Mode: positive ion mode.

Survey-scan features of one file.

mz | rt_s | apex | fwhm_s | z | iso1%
393.169 | 184 | 2.6e3 | 2 | - | -
572.310 | 184 | 2.6e3 | 3 | 2 | 85
270.208 | 184 | 2.4e3 | 2 | - | -
719.383 | 184 | 9.7e3 | 3 | 3 | 109
540.542 | 184 | 7.0e3 | 3 | - | -
701.864 | 184 | 4.6e3 | 3 | 2 | 83
549.276 | 184 | 2.6e3 | 2 | 2 | 90
732.701 | 184 | 2.1e3 | 3 | - | -
546.292 | 185 | 4.7e3 | 3 | - | -
558.274 | 185 | 4.4e3 | 2 | 3 | 92
701.854 | 185 | 4.0e3 | 2 | 2 | 94
653.971 | 185 | 3.1e3 | 2 | 1 | 37
654.641 | 185 | 2.5e3 | 2 | - | -
459.264 | 185 | 4.1e3 | 3 | - | -
817.937 | 185 | 3.9e3 | 2 | 2 | 124
502.774 | 185 | 3.6e3 | 2 | 2 | 91
571.261 | 185 | 3.3e3 | 3 | - | -
481.228 | 185 | 2.8e3 | 2 | 3 | 60
371.730 | 185 | 2.7e3 | 2 | - | -
256.951 | 185 | 2.5e3 | 6 | - | -
301.075 | 185 | 2.4e3 | 12 | - | -
725.045 | 185 | 2.2e3 | 3 | 3 | 115
484.246 | 185 | 2.2e3 | 2 | 2 | 69
491.940 | 185 | 1.2e4 | 2 | 3 | 85
569.641 | 185 | 6.4e3 | 3 | 3 | 93
817.929 | 185 | 4.1e3 | 3 | 2 | 117
729.118 | 185 | 3.9e3 | 2 | 2 | 52
282.903 | 185 | 2.8e3 | 3 | - | -
811.099 | 185 | 2.8e3 | 2 | 3 | 76
722.123 | 185 | 2.7e3 | 2 | - | -
491.731 | 185 | 2.7e3 | 2 | - | -
728.875 | 185 | 2.6e3 | 3 | 2 | 116
591.296 | 185 | 2.2e3 | 3 | - | -
737.399 | 185 | 2.2e3 | 2 | 2 | 93
854.458 | 185 | 2.2e3 | 3 | - | -
834.978 | 185 | 8.3e3 | 2 | 2 | 92
427.481 | 185 | 5.6e3 | 3 | 2 | 45
595.314 | 185 | 5.1e3 | 2 | 2 | 56
427.732 | 185 | 4.8e3 | 3 | - | -
455.224 | 185 | 3.4e3 | 2 | 2 | 55
303.821 | 185 | 3.1e3 | 2 | 3 | 53
652.410 | 185 | 3.0e3 | 2 | - | -
236.995 | 185 | 2.4e3 | 5 | - | -
721.872 | 185 | 2.2e3 | 2 | 2 | 140
596.317 | 186 | 3.9e3 | 2 | 2 | 36
744.042 | 186 | 2.7e3 | 2 | 3 | 112
853.944 | 186 | 2.2e3 | 2 | - | -
326.067 | 186 | 2.9e3 | 2 | - | -
596.066 | 186 | 2.2e3 | 2 | 2 | 90
539.299 | 186 | 1.1e4 | 2 | 3 | 83
459.748 | 186 | 5.3e3 | 2 | 2 | 56
442.755 | 186 | 4.2e3 | 2 | 2 | 58
642.896 | 186 | 2.1e3 | 3 | - | -
600.350 | 187 | 4.9e3 | 2 | 2 | 61
808.440 | 187 | 3.7e3 | 3 | 2 | 88
443.008 | 187 | 3.6e3 | 2 | - | -
803.369 | 187 | 2.9e3 | 3 | 2 | 65
629.306 | 187 | 2.6e3 | 2 | 2 | 57
643.098 | 187 | 2.3e3 | 2 | - | -
509.857 | 187 | 2.2e3 | 2 | 3 | 72
497.210 | 187 | 1.0e4 | 2 | 3 | 70
486.788 | 187 | 4.0e3 | 3 | 2 | 45
745.314 | 187 | 3.7e3 | 3 | 2 | 65
536.570 | 187 | 3.7e3 | 3 | 3 | 78
879.104 | 187 | 2.4e3 | 2 | 3 | 94
484.560 | 187 | 2.2e3 | 2 | 3 | 71
737.325 | 187 | 2.1e3 | 3 | 3 | 68
451.221 | 187 | 4.4e3 | 2 | - | -
552.305 | 187 | 4.0e3 | 2 | 2 | 58
675.347 | 187 | 3.1e3 | 3 | 2 | 50
535.803 | 187 | 2.9e3 | 3 | - | -
640.331 | 187 | 2.5e3 | 4 | 3 | 82
536.311 | 187 | 2.2e3 | 3 | - | -
513.812 | 188 | 5.3e3 | 3 | 1 | 19
536.057 | 188 | 3.8e3 | 3 | - | -
614.347 | 188 | 3.3e3 | 2 | 2 | 91
655.886 | 188 | 3.1e3 | 2 | 2 | 77
489.734 | 188 | 2.7e3 | 2 | - | -
640.338 | 188 | 2.2e3 | 3 | 3 | 94
556.656 | 188 | 2.1e3 | 2 | - | -
422.550 | 188 | 3.5e3 | 3 | 3 | 62
633.321 | 188 | 3.5e3 | 3 | 2 | 55
714.070 | 188 | 2.8e3 | 2 | 3 | 117
790.033 | 188 | 2.4e3 | 3 | 3 | 122
790.196 | 188 | 3.1e3 | 3 | 3 | 78
948.036 | 188 | 2.7e3 | 3 | - | -
948.436 | 188 | 2.2e3 | 3 | - | -
948.228 | 188 | 2.2e3 | 2 | - | -
497.726 | 188 | 2.2e3 | 2 | - | -
692.868 | 189 | 3.2e3 | 2 | 2 | 83
273.169 | 189 | 1.4e4 | 4 | 1 | 14
561.307 | 189 | 4.6e3 | 2 | 1 | 43
718.353 | 189 | 4.2e3 | 2 | - | -
256.951 | 189 | 2.3e3 | 3 | - | -
628.891 | 190 | 1.3e4 | 2 | 3 | 99
711.029 | 190 | 1.0e4 | 3 | 3 | 121
610.916 | 190 | 8.6e3 | 3 | 3 | 92
229.139 | 190 | 8.2e3 | 7 | - | -
471.920 | 190 | 7.6e3 | 2 | 2 | 46
472.172 | 190 | 6.0e3 | 2 | 2 | 32
942.832 | 190 | 5.8e3 | 2 | 2 | 84
934.843 | 190 | 4.8e3 | 2 | 2 | 95
623.897 | 190 | 4.6e3 | 2 | 3 | 97
723.676 | 190 | 4.5e3 | 2 | 3 | 105
641.539 | 190 | 4.4e3 | 2 | 3 | 84
717.344 | 190 | 4.3e3 | 3 | 2 | 88
543.258 | 190 | 3.7e3 | 3 | 2 | 37
611.920 | 190 | 3.3e3 | 3 | 3 | 56
621.569 | 190 | 3.2e3 | 2 | - | -
636.212 | 190 | 2.6e3 | 3 | 3 | 82
718.685 | 190 | 2.6e3 | 2 | 3 | 79
961.801 | 190 | 2.3e3 | 2 | 2 | 102
467.927 | 190 | 2.1e3 | 2 | 2 | 82
217.107 | 190 | 6.1e3 | 4 | - | -
603.593 | 190 | 5.1e3 | 2 | 3 | 99
572.832 | 190 | 4.8e3 | 2 | 2 | 62
543.011 | 190 | 2.9e3 | 2 | 2 | 76
953.818 | 190 | 2.6e3 | 2 | 2 | 88
451.601 | 190 | 2.4e3 | 2 | 3 | 74
495.601 | 190 | 4.2e3 | 3 | 3 | 87
260.185 | 190 | 3.4e3 | 3 | - | -
358.713 | 190 | 2.7e3 | 2 | - | -
781.410 | 190 | 2.3e3 | 3 | 3 | 133
204.105 | 190 | 3.8e3 | 2 | - | -
490.266 | 190 | 2.6e3 | 4 | - | -
541.613 | 191 | 2.3e3 | 2 | 3 | 65
762.892 | 191 | 2.3e3 | 2 | - | -
541.281 | 191 | 5.1e3 | 2 | - | -
532.793 | 191 | 4.5e3 | 3 | 2 | 65
464.283 | 191 | 2.8e3 | 2 | - | -
229.142 | 191 | 7.1e3 | 2 | - | -
477.306 | 191 | 6.1e3 | 3 | 2 | 63
543.787 | 191 | 3.8e3 | 2 | - | -
540.777 | 191 | 3.3e3 | 2 | - | -
360.854 | 191 | 3.2e3 | 3 | 3 | 52
537.705 | 191 | 2.7e3 | 2 | 2 | 44
145.001 | 191 | 2.1e3 | 10 | - | -
736.587 | 192 | 2.4e3 | 2 | 2 | 68
271.913 | 192 | 2.2e3 | 3 | - | -
727.101 | 192 | 9.6e3 | 2 | 2 | 59
726.850 | 192 | 6.7e3 | 2 | 2 | 116
969.129 | 192 | 2.9e3 | 2 | 3 | 102
736.837 | 192 | 2.1e3 | 2 | - | -
256.954 | 192 | 2.4e3 | 4 | - | -
735.066 | 193 | 1.3e4 | 2 | 3 | 126
503.495 | 193 | 7.1e3 | 2 | - | -
503.244 | 193 | 7.0e3 | 2 | - | -
257.975 | 193 | 6.6e3 | 11 | - | -
670.657 | 193 | 6.5e3 | 3 | 3 | 107
561.288 | 193 | 2.7e3 | 2 | - | -
188.068 | 193 | 2.4e3 | 4 | - | -
799.182 | 193 | 2.2e3 | 3 | - | -
710.501 | 193 | 2.2e3 | 2 | - | -
430.243 | 193 | 8.3e3 | 2 | 1 | 22
503.784 | 193 | 6.8e3 | 3 | - | -
504.035 | 193 | 3.8e3 | 3 | - | -
686.620 | 193 | 3.0e3 | 2 | 2 | 46
458.206 | 193 | 2.5e3 | 2 | - | -
686.369 | 193 | 2.4e3 | 3 | 2 | 90
79.018 | 193 | 2.2e3 | 45 | - | -
548.792 | 193 | 4.9e3 | 2 | 2 | 83
271.117 | 193 | 4.3e3 | 3 | - | -
619.344 | 193 | 4.2e3 | 2 | - | -
671.713 | 193 | 2.3e3 | 3 | - | -
245.914 | 193 | 2.3e3 | 21 | - | -
769.864 | 194 | 3.4e3 | 2 | 2 | 86
565.800 | 194 | 3.0e3 | 2 | 2 | 69
497.718 | 194 | 2.6e3 | 4 | 2 | 58
788.838 | 194 | 2.2e3 | 2 | 1 | 37
526.229 | 194 | 2.1e3 | 2 | 3 | 93
741.356 | 194 | 3.9e3 | 2 | 2 | 74
874.622 | 194 | 3.2e3 | 2 | - | -
507.556 | 194 | 2.3e3 | 2 | - | -
874.421 | 194 | 3.5e3 | 3 | - | -
829.445 | 194 | 3.2e3 | 3 | 2 | 91
843.809 | 194 | 2.9e3 | 3 | - | -
875.019 | 194 | 2.3e3 | 2 | - | -
843.404 | 195 | 4.9e3 | 3 | - | -
431.706 | 195 | 4.4e3 | 2 | 2 | 49
843.204 | 195 | 3.9e3 | 2 | 1 | 24
843.610 | 195 | 3.7e3 | 2 | - | -
405.676 | 195 | 4.7e3 | 3 | 2 | 44
772.404 | 195 | 4.7e3 | 3 | 1 | 46
703.570 | 195 | 2.4e3 | 3 | - | -
415.291 | 195 | 8.8e3 | 2 | 1 | 25
628.368 | 195 | 2.9e3 | 3 | 3 | 93
605.855 | 195 | 2.9e3 | 2 | 2 | 71
610.601 | 195 | 2.3e3 | 2 | - | -
645.341 | 195 | 2.1e3 | 2 | - | -
339.046 | 196 | 1.2e4 | 2 | 1 | 18
450.040 | 196 | 8.4e3 | 2 | 1 | 18
472.021 | 196 | 5.0e3 | 2 | - | -
625.647 | 196 | 4.5e3 | 2 | 3 | 101
580.312 | 196 | 3.2e3 | 3 | 2 | 60
411.002 | 196 | 3.1e3 | 2 | - | -
540.260 | 196 | 2.7e3 | 2 | - | -
367.042 | 196 | 2.4e3 | 3 | - | -
540.013 | 196 | 2.4e3 | 2 | - | -
622.345 | 196 | 1.2e4 | 2 | 2 | 65
215.050 | 196 | 6.5e3 | 2 | - | -
633.337 | 196 | 5.4e3 | 2 | 2 | 62
641.321 | 196 | 5.0e3 | 2 | 2 | 65
901.031 | 196 | 4.7e3 | 2 | - | -
427.884 | 196 | 3.9e3 | 2 | 3 | 67
901.237 | 196 | 3.7e3 | 2 | - | -
259.199 | 196 | 1.1e4 | 2 | - | -
900.833 | 196 | 5.0e3 | 3 | - | -
932.052 | 196 | 5.0e3 | 2 | - | -
900.631 | 196 | 3.8e3 | 3 | 1 | 34
932.449 | 196 | 3.6e3 | 3 | - | -
796.387 | 196 | 2.8e3 | 2 | 3 | 92
901.433 | 196 | 2.6e3 | 3 | - | -
715.373 | 196 | 2.3e3 | 3 | 1 | 61
932.252 | 196 | 4.6e3 | 2 | - | -
931.849 | 196 | 3.5e3 | 3 | - | -
271.913 | 196 | 2.3e3 | 4 | - | -
553.675 | 197 | 4.4e3 | 2 | - | -
691.838 | 197 | 3.5e3 | 3 | 2 | 54
692.091 | 197 | 3.4e3 | 5 | - | -
932.462 | 197 | 3.0e3 | 3 | - | -
691.591 | 197 | 2.2e3 | 3 | 1 | 50
740.702 | 197 | 3.7e3 | 2 | 3 | 112
903.964 | 197 | 2.4e3 | 2 | 2 | 105
737.704 | 197 | 2.3e3 | 3 | 3 | 128
553.781 | 197 | 5.5e3 | 3 | 2 | 44
553.531 | 197 | 4.7e3 | 2 | 2 | 74
793.430 | 197 | 4.0e3 | 2 | 3 | 133
203.064 | 198 | 7.0e3 | 4 | - | -
671.370 | 198 | 2.5e3 | 3 | 3 | 105
315.076 | 198 | 4.7e3 | 2 | - | -
550.628 | 198 | 2.9e3 | 2 | 3 | 91
118.121 | 198 | 4.9e3 | 2 | - | -
736.381 | 199 | 5.8e3 | 2 | 2 | 84
642.517 | 199 | 2.8e3 | 2 | - | -
471.942 | 199 | 2.6e3 | 2 | - | -
602.852 | 199 | 3.0e3 | 2 | 2 | 68
503.905 | 199 | 2.1e3 | 2 | 3 | 72
840.838 | 199 | 7.2e3 | 2 | 2 | 91
666.854 | 199 | 5.7e3 | 2 | 2 | 55
859.814 | 199 | 5.6e3 | 2 | 2 | 87
256.954 | 199 | 2.7e3 | 16 | - | -
851.824 | 199 | 2.5e3 | 2 | 2 | 98
185.115 | 200 | 9.7e3 | 2 | - | -
790.386 | 200 | 5.1e3 | 2 | - | -
369.146 | 200 | 3.7e3 | 3 | - | -
798.368 | 200 | 3.3e3 | 2 | - | -
247.083 | 200 | 3.2e3 | 3 | - | -
790.581 | 200 | 3.1e3 | 2 | - | -
996.709 | 200 | 3.0e3 | 3 | 2 | 175
797.567 | 200 | 2.9e3 | 2 | 1 | 70
993.214 | 200 | 2.5e3 | 2 | 2 | 70
987.225 | 200 | 1.3e4 | 2 | - | -
769.246 | 200 | 7.7e3 | 2 | - | -
797.972 | 200 | 5.9e3 | 3 | - | -
797.771 | 200 | 5.2e3 | 3 | - | -
798.176 | 200 | 4.9e3 | 2 | - | -
996.960 | 200 | 4.5e3 | 2 | 2 | 81
952.632 | 200 | 3.9e3 | 5 | - | -
790.183 | 200 | 3.7e3 | 3 | - | -
940.071 | 200 | 3.4e3 | 5 | - | -
650.977 | 200 | 3.3e3 | 4 | - | -
608.971 | 200 | 3.2e3 | 2 | 3 | 86
992.973 | 200 | 2.5e3 | 3 | - | -
766.935 | 200 | 2.3e3 | 4 | - | -
952.972 | 200 | 2.2e3 | 3 | - | -
472.276 | 200 | 4.8e3 | 3 | 2 | 46
714.812 | 200 | 4.4e3 | 4 | - | -
659.825 | 200 | 3.6e3 | 3 | - | -
714.980 | 200 | 3.0e3 | 3 | - | -
627.313 | 200 | 2.9e3 | 2 | - | -
767.012 | 200 | 2.4e3 | 5 | - | -
779.521 | 201 | 7.4e3 | 4 | - | -
705.308 | 201 | 6.9e3 | 3 | - | -
779.700 | 201 | 5.9e3 | 5 | - | -
857.572 | 201 | 5.3e3 | 4 | - | -
857.471 | 201 | 5.3e3 | 5 | - | -
714.895 | 201 | 4.3e3 | 5 | - | -
952.407 | 201 | 3.3e3 | 5 | 3 | 104
779.884 | 201 | 3.3e3 | 4 | - | -
846.369 | 201 | 2.6e3 | 5 | - | -
714.644 | 201 | 7.1e3 | 3 | - | -
846.066 | 201 | 5.4e3 | 5 | - | -
218.974 | 201 | 2.3e3 | 41 | - | -
830.676 | 201 | 2.3e3 | 5 | - | -
474.745 | 201 | 2.2e3 | 2 | 2 | 59
939.845 | 201 | 3.1e3 | 5 | - | -
939.738 | 201 | 2.5e3 | 5 | - | -
940.185 | 201 | 2.4e3 | 4 | - | -
678.850 | 202 | 1.2e4 | 2 | 2 | 76
536.282 | 202 | 5.7e3 | 2 | 2 | 62
846.163 | 202 | 4.5e3 | 4 | - | -
516.545 | 202 | 2.5e3 | 2 | - | -
465.552 | 202 | 2.4e3 | 2 | 3 | 77
527.700 | 202 | 2.3e3 | 2 | 2 | 81
583.526 | 202 | 2.2e3 | 2 | 2 | 84
690.623 | 202 | 2.8e3 | 2 | 3 | 101
703.266 | 202 | 2.8e3 | 2 | - | -
583.773 | 202 | 2.6e3 | 2 | 2 | 49
712.087 | 202 | 2.5e3 | 2 | - | -
594.547 | 202 | 4.3e3 | 3 | 2 | 59
594.295 | 202 | 3.5e3 | 3 | 2 | 89
942.391 | 202 | 3.1e3 | 2 | 2 | 80
257.135 | 202 | 3.0e3 | 3 | - | -
236.999 | 202 | 2.7e3 | 20 | - | -
203.032 | 203 | 2.2e3 | 3 | - | -
341.129 | 203 | 3.2e3 | 3 | - | -
530.321 | 204 | 5.3e3 | 2 | - | -
674.394 | 204 | 2.6e3 | 2 | - | -
257.979 | 204 | 6.1e3 | 2 | - | -
881.222 | 204 | 4.8e3 | 3 | - | -
834.419 | 204 | 3.5e3 | 2 | 1 | 52
317.188 | 204 | 3.1e3 | 2 | - | -
933.178 | 204 | 4.2e3 | 2 | - | -
809.910 | 204 | 3.1e3 | 2 | 2 | 98
881.447 | 204 | 2.6e3 | 5 | - | -
933.301 | 204 | 2.6e3 | 3 | - | -
991.375 | 205 | 6.8e3 | 3 | - | -
584.352 | 205 | 3.9e3 | 2 | 3 | 88
991.249 | 205 | 8.3e3 | 3 | - | -
991.568 | 205 | 3.7e3 | 4 | - | -
670.615 | 205 | 2.6e3 | 2 | 3 | 74
991.126 | 205 | 6.7e3 | 4 | - | -
586.778 | 205 | 6.0e3 | 2 | 2 | 45
118.064 | 205 | 5.5e3 | 19 | - | -
781.698 | 205 | 4.7e3 | 2 | 3 | 126
203.063 | 206 | 9.4e3 | 3 | - | -
586.529 | 206 | 5.0e3 | 2 | 2 | 82
583.087 | 206 | 4.9e3 | 3 | - | -
728.358 | 206 | 2.4e3 | 3 | 2 | 130
838.420 | 206 | 2.2e3 | 2 | 2 | 74
486.238 | 206 | 2.1e3 | 2 | - | -
728.605 | 206 | 3.6e3 | 3 | 2 | 57
583.489 | 206 | 3.0e3 | 3 | - | -
842.597 | 206 | 5.0e3 | 2 | - | -
842.397 | 206 | 4.4e3 | 2 | - | -
842.799 | 206 | 4.2e3 | 2 | - | -
842.997 | 206 | 3.3e3 | 2 | - | -
892.909 | 206 | 2.6e3 | 3 | 2 | 118
608.263 | 206 | 2.1e3 | 3 | 3 | 112
595.614 | 207 | 8.8e3 | 3 | 3 | 97
582.964 | 207 | 5.3e3 | 2 | 3 | 155
447.212 | 207 | 5.1e3 | 3 | - | -
446.962 | 207 | 4.5e3 | 3 | 2 | 60
557.957 | 207 | 3.3e3 | 3 | 3 | 106
933.238 | 207 | 2.9e3 | 3 | - | -
590.289 | 207 | 2.6e3 | 3 | 3 | 98
789.443 | 207 | 2.6e3 | 2 | - | -
884.932 | 207 | 2.5e3 | 2 | 2 | 103
707.951 | 207 | 5.3e3 | 2 | 3 | 104
413.693 | 207 | 2.4e3 | 2 | - | -
271.916 | 207 | 2.1e3 | 3 | - | -
769.621 | 208 | 9.6e3 | 3 | - | -
615.499 | 208 | 9.2e3 | 2 | 1 | 23
513.088 | 208 | 2.7e3 | 3 | 3 | 150
623.291 | 208 | 2.3e3 | 3 | - | -
616.102 | 208 | 1.0e4 | 3 | - | -
769.375 | 208 | 9.5e3 | 3 | 2 | 67
769.119 | 208 | 5.7e3 | 3 | 1 | 61
513.250 | 208 | 4.8e3 | 3 | 3 | 59
644.050 | 208 | 2.3e3 | 2 | - | -
769.125 | 208 | 4.7e3 | 3 | 1 | 75
616.308 | 208 | 4.3e3 | 2 | - | -
835.003 | 209 | 2.9e3 | 4 | - | -
304.246 | 209 | 1.0e4 | 2 | 1 | 17
257.975 | 209 | 6.2e3 | 15 | 1 | 19
720.793 | 209 | 4.0e3 | 2 | 2 | 64
701.819 | 209 | 3.6e3 | 2 | 2 | 72
834.607 | 209 | 3.6e3 | 2 | - | -
834.417 | 209 | 3.4e3 | 3 | - | -
834.810 | 209 | 2.6e3 | 2 | - | -
588.827 | 209 | 2.1e3 | 3 | 2 | 79
229.142 | 209 | 2.7e3 | 16 | - | -
932.941 | 209 | 2.6e3 | 3 | - | -
834.408 | 209 | 2.3e3 | 3 | - | -
414.187 | 210 | 7.1e3 | 3 | 2 | 40
282.903 | 210 | 3.4e3 | 6 | - | -
284.057 | 210 | 2.6e3 | 3 | - | -
789.418 | 210 | 5.9e3 | 3 | 1 | 33
262.073 | 210 | 3.1e3 | 3 | - | -
714.213 | 210 | 2.2e3 | 3 | - | -
271.913 | 210 | 2.2e3 | 7 | - | -
714.011 | 210 | 2.2e3 | 2 | - | -
272.933 | 210 | 8.3e3 | 93 | - | -
331.209 | 210 | 8.0e3 | 4 | - | -
98.985 | 211 | 5.0e3 | 3 | - | -
183.077 | 211 | 3.4e3 | 2 | - | -
779.890 | 211 | 2.3e3 | 4 | - | -
205.060 | 211 | 2.3e3 | 3 | - | -
100.111 | 211 | 2.7e3 | 2 | - | -
275.983 | 211 | 2.3e3 | 5 | - | -
185.022 | 212 | 6.1e3 | 92 | - | -
667.061 | 212 | 2.2e3 | 1 | - | -
661.573 | 212 | 2.1e3 | 2 | - | -
686.932 | 212 | 3.8e3 | 4 | - | -
687.337 | 212 | 3.3e3 | 3 | - | -
686.730 | 212 | 2.8e3 | 4 | 1 | 35
596.253 | 212 | 2.6e3 | 2 | 3 | 93
912.851 | 212 | 2.5e3 | 2 | 2 | 100
661.373 | 212 | 2.5e3 | 2 | - | -
858.412 | 212 | 2.3e3 | 3 | - | -
